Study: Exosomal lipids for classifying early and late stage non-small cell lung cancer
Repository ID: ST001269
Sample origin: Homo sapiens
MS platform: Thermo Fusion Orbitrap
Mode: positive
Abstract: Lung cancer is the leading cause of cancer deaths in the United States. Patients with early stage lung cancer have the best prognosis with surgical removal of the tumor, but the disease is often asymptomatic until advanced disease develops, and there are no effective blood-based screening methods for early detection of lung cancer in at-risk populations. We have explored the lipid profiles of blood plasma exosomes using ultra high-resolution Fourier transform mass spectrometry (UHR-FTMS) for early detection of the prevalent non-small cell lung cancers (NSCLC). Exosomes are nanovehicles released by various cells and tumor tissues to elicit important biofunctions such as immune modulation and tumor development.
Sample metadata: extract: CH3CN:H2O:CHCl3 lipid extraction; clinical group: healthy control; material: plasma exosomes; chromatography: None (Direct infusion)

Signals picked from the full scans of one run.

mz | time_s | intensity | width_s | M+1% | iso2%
433.331 | 585 | 4.5e4 | 167 | - | -
430.244 | 585 | 4.4e4 | 59 | - | -
852.793 | 585 | 4.4e4 | 113 | - | -
518.317 | 585 | 4.1e4 | 32 | - | -
746.646 | 585 | 3.9e4 | 318 | - | -
386.238 | 585 | 3.7e4 | 49 | - | -
223.169 | 585 | 3.5e4 | 70 | - | -
240.232 | 585 | 3.4e4 | 54 | - | -
692.634 | 585 | 3.0e4 | 38 | - | -
612.496 | 590 | 4.3e4 | 43 | - | -
927.741 | 590 | 3.2e4 | 92 | - | -
1214.587 | 596 | 5.7e4 | 27 | - | -
430.265 | 596 | 4.0e4 | 54 | - | -
255.123 | 596 | 3.7e4 | 43 | - | -
1018.971 | 596 | 3.6e4 | 75 | - | -
573.161 | 607 | 4.5e4 | 334 | - | -
